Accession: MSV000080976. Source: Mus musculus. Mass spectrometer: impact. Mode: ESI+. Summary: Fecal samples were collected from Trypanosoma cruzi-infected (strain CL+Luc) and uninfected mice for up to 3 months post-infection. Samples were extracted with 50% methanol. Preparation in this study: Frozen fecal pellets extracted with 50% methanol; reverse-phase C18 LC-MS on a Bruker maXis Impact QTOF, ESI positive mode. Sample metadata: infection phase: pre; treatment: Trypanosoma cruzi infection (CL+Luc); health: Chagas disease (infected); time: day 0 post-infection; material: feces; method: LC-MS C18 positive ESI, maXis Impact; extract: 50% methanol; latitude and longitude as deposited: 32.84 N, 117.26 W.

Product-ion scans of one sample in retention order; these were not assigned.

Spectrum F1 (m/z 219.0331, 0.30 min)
peaks <- data.frame(mzs = c(101.0142, 113.0138, 119.0251, 129.0090, 131.0251, 137.0353, 143.0244, 147.0188, 149.0175, 149.0334, 161.0347, 162.9988, 173.0340, 189.0409),
  intensities = c(546, 146, 999, 916, 364, 378, 409, 903, 182, 132, 272, 141, 287, 129))

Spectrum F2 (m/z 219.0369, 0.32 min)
peaks <- data.frame(mzs = c(101.0148, 113.0143, 119.0251, 129.0095, 131.0246, 137.0351, 143.0242, 147.0195, 149.0355, 159.0202, 161.0355, 162.9990, 173.0353, 189.0409),
  intensities = c(535, 141, 964, 718, 336, 334, 268, 999, 152, 143, 216, 285, 143, 141))

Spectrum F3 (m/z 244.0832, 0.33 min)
peaks <- data.frame(mzs = c(126.9789, 144.9885, 153.0161, 162.9996, 163.9995, 164.9971, 172.9832, 190.9930, 191.9944, 192.9914, 200.9799, 218.9875, 219.9894, 220.9872),
  intensities = c(204, 230, 178, 999, 256, 451, 162, 885, 300, 319, 162, 794, 303, 422))

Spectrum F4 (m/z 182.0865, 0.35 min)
peaks <- data.frame(mzs = c(91.0612, 95.0560, 103.0604, 105.0495, 107.0557, 109.0714, 118.0694, 119.0555, 123.0503, 131.0234, 136.0818, 137.0858, 147.0505, 163.0003),
  intensities = c(999, 426, 50, 134, 144, 53, 72, 647, 560, 75, 798, 52, 60, 58))

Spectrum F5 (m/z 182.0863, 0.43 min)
peaks <- data.frame(mzs = c(77.0466, 91.0612, 92.0649, 95.0559, 103.0607, 105.0510, 107.0557, 109.0710, 118.0708, 119.0554, 123.0500, 136.0815, 137.0832, 147.0502),
  intensities = c(34, 999, 56, 458, 43, 113, 186, 48, 87, 645, 533, 746, 42, 72))

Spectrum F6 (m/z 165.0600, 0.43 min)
peaks <- data.frame(mzs = c(77.0457, 84.9678, 91.0615, 95.0559, 102.9747, 103.0611, 105.0517, 119.0276, 119.0552, 123.0507, 137.0358, 149.0496, 154.9921, 157.0067),
  intensities = c(152, 444, 401, 999, 160, 82, 496, 91, 372, 381, 79, 147, 75, 87))

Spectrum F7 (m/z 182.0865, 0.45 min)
peaks <- data.frame(mzs = c(77.0465, 91.0612, 92.0646, 95.0560, 105.0513, 107.0557, 109.0708, 118.0710, 119.0553, 120.0591, 123.0501, 136.0815, 137.0848, 147.0493),
  intensities = c(41, 999, 54, 413, 115, 189, 45, 74, 584, 48, 411, 659, 36, 57))

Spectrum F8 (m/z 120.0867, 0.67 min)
peaks <- data.frame(mzs = c(77.0457, 78.0531, 91.0607, 92.0652, 93.0750, 95.0560, 102.0540, 103.0603, 104.0612, 105.0510, 106.0528, 118.0718, 120.0872),
  intensities = c(420, 41, 428, 88, 49, 403, 92, 999, 56, 966, 45, 132, 327))

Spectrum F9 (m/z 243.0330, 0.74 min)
peaks <- data.frame(mzs = c(84.0512, 84.0858, 116.0553, 120.0868, 127.0561, 134.0641, 144.0518, 162.0604, 163.0629, 172.0119, 190.0211, 208.0345, 226.0416, 236.0284),
  intensities = c(63, 64, 74, 104, 92, 225, 81, 999, 89, 60, 121, 170, 169, 154))

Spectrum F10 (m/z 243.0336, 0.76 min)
peaks <- data.frame(mzs = c(120.0875, 127.0561, 132.0505, 134.0649, 144.0519, 162.0598, 190.0223, 200.0068, 208.0346, 218.0206, 225.0363, 226.0441, 236.0278, 241.1625),
  intensities = c(99, 105, 71, 257, 91, 999, 98, 63, 317, 54, 71, 233, 129, 61))

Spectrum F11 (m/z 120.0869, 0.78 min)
peaks <- data.frame(mzs = c(77.0465, 78.0498, 91.0612, 92.0647, 93.0664, 95.0561, 102.0532, 103.0610, 104.0648, 105.0511, 106.0540, 117.0654, 118.0715, 120.0869),
  intensities = c(341, 31, 515, 51, 52, 425, 72, 999, 140, 743, 47, 31, 86, 168))

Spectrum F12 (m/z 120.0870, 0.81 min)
peaks <- data.frame(mzs = c(77.0466, 78.0502, 80.0565, 91.0619, 93.0746, 95.0561, 96.0615, 102.0521, 103.0605, 104.0648, 105.0512, 106.0547, 118.0705, 120.0877),
  intensities = c(374, 27, 25, 436, 34, 342, 32, 73, 999, 101, 761, 98, 55, 156))

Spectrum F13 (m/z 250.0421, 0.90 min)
peaks <- data.frame(mzs = c(84.0864, 137.0523, 174.9969, 175.1274, 176.0418, 178.0599, 194.0519, 196.0692, 198.9369, 203.9433, 216.9459, 234.9543, 235.9561, 240.0564),
  intensities = c(57, 151, 49, 53, 55, 71, 88, 71, 74, 65, 124, 999, 75, 134))

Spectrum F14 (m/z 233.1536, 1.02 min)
peaks <- data.frame(mzs = c(74.0683, 84.0880, 84.9662, 86.1049, 130.0715, 158.9346, 168.9292, 174.9908, 176.9437, 185.9315, 198.9342, 204.9417, 205.9468, 216.9474),
  intensities = c(370, 237, 351, 634, 335, 463, 272, 373, 403, 231, 653, 275, 240, 999))

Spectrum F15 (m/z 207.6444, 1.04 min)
peaks <- data.frame(mzs = c(84.9676, 118.0710, 128.0553, 138.9704, 146.0648, 147.0700, 148.0458, 156.9793, 158.9964, 166.9644, 174.9897, 176.9859, 184.9745, 193.0075),
  intensities = c(187, 104, 252, 141, 493, 58, 60, 219, 105, 76, 999, 67, 190, 65))

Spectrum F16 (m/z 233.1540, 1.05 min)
peaks <- data.frame(mzs = c(74.0664, 84.0900, 84.9672, 86.1031, 132.1095, 158.9328, 168.9336, 169.9418, 176.9422, 186.9380, 194.9531, 198.9344, 216.9465, 230.9421),
  intensities = c(416, 160, 203, 299, 186, 354, 184, 136, 177, 125, 148, 789, 999, 141))

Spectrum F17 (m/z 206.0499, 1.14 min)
peaks <- data.frame(mzs = c(84.9662, 104.9627, 128.0551, 138.9694, 140.9856, 146.0661, 148.0459, 156.9810, 162.0596, 174.9895, 175.9894, 184.9727, 192.9990, 202.9838),
  intensities = c(109, 60, 261, 81, 78, 466, 71, 279, 104, 999, 79, 237, 55, 69))

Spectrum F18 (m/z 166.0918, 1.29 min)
peaks <- data.frame(mzs = c(79.0625, 84.9673, 91.0621, 93.0765, 95.0556, 102.9771, 103.0608, 104.0634, 105.0510, 120.0869, 120.9870, 121.0903, 133.9863, 142.9902),
  intensities = c(57, 222, 86, 77, 46, 49, 660, 55, 95, 999, 30, 63, 39, 97))

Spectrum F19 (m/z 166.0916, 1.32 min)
peaks <- data.frame(mzs = c(77.0462, 79.0618, 84.9669, 91.0612, 93.0756, 95.0563, 102.9761, 103.0607, 104.0635, 105.0509, 120.0868, 121.0910, 133.9853, 142.9910),
  intensities = c(49, 57, 277, 102, 40, 45, 65, 736, 34, 97, 999, 77, 37, 68))

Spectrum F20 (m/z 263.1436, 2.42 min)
peaks <- data.frame(mzs = c(70.0734, 84.0505, 110.0798, 115.0619, 137.0655, 142.0730, 170.0645, 188.0750, 197.0427, 230.0430, 234.9543, 244.9414, 250.1483, 258.0342),
  intensities = c(91, 110, 73, 68, 999, 179, 493, 146, 133, 83, 222, 177, 104, 149))

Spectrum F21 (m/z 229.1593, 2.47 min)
peaks <- data.frame(mzs = c(70.0732, 72.0875, 84.9656, 86.1038, 87.1096, 107.0534, 116.0769, 117.0815, 118.9485, 120.0875, 121.0719, 123.0531, 149.0636, 200.9527),
  intensities = c(365, 66, 33, 461, 34, 43, 999, 33, 30, 30, 50, 55, 116, 48))

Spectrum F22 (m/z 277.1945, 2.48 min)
peaks <- data.frame(mzs = c(107.0555, 136.0798, 149.0645, 198.9349, 201.0481, 206.1229, 207.1242, 216.9461, 234.9565, 235.9561, 236.9529, 245.0368, 252.9669, 277.1961),
  intensities = c(517, 90, 52, 78, 49, 848, 131, 125, 999, 147, 117, 86, 369, 137))

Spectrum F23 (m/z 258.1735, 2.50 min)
peaks <- data.frame(mzs = c(84.0516, 86.1040, 116.0760, 130.1032, 138.0955, 158.0980, 170.0656, 175.1241, 182.1353, 183.1188, 198.9344, 200.1444, 234.9546, 252.9615),
  intensities = c(307, 316, 251, 146, 268, 276, 213, 557, 137, 446, 192, 146, 999, 292))

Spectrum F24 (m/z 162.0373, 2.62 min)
peaks <- data.frame(mzs = c(89.0451, 91.0612, 106.0716, 107.0553, 116.0561, 117.0617, 119.0262, 128.0298, 133.0582, 134.0657, 144.0507, 145.0562, 146.0652, 148.0448),
  intensities = c(406, 66, 56, 151, 999, 147, 74, 108, 94, 499, 714, 173, 99, 73))

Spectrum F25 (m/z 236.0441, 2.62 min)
peaks <- data.frame(mzs = c(116.0558, 134.0671, 144.0503, 148.0438, 161.0534, 162.0607, 163.0641, 174.0303, 192.0376, 202.0226, 208.0345, 210.0480, 220.0317, 228.0576),
  intensities = c(66, 90, 128, 34, 37, 999, 86, 59, 85, 64, 41, 122, 108, 96))

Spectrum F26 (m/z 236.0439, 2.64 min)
peaks <- data.frame(mzs = c(116.0554, 134.0654, 144.0502, 145.0534, 146.0660, 162.0606, 163.0628, 192.0379, 202.0232, 208.0087, 210.0480, 220.0315, 226.0219, 228.0576),
  intensities = c(117, 114, 157, 41, 39, 999, 73, 45, 44, 38, 102, 112, 37, 108))

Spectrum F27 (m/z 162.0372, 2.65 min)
peaks <- data.frame(mzs = c(89.0456, 91.0608, 105.0521, 106.0712, 107.0556, 116.0555, 117.0612, 128.0290, 133.0580, 134.0656, 135.0693, 144.0504, 145.0569, 146.0647),
  intensities = c(379, 44, 52, 50, 141, 999, 126, 80, 89, 416, 41, 667, 137, 60))

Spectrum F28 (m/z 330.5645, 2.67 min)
peaks <- data.frame(mzs = c(162.0604, 163.0636, 190.0548, 202.0224, 210.0485, 220.0326, 228.0586, 238.0430, 246.0117, 254.0374, 256.0535, 264.0223, 282.0324, 300.0425),
  intensities = c(999, 94, 45, 57, 82, 86, 76, 150, 49, 75, 154, 162, 413, 65))

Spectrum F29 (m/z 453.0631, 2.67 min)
peaks <- data.frame(mzs = c(162.0613, 210.0486, 220.0333, 228.0591, 238.0424, 246.0125, 256.0527, 264.0219, 265.0264, 273.0281, 282.0326, 283.0352, 300.0424, 453.0630),
  intensities = c(124, 38, 66, 40, 93, 119, 155, 386, 39, 81, 999, 145, 172, 87))

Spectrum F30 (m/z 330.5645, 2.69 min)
peaks <- data.frame(mzs = c(162.0605, 163.0636, 190.0552, 202.0220, 210.0486, 220.0332, 228.0594, 238.0434, 246.0125, 254.0372, 256.0532, 264.0223, 282.0323, 300.0423),
  intensities = c(999, 91, 54, 71, 93, 95, 79, 158, 54, 84, 165, 141, 381, 68))
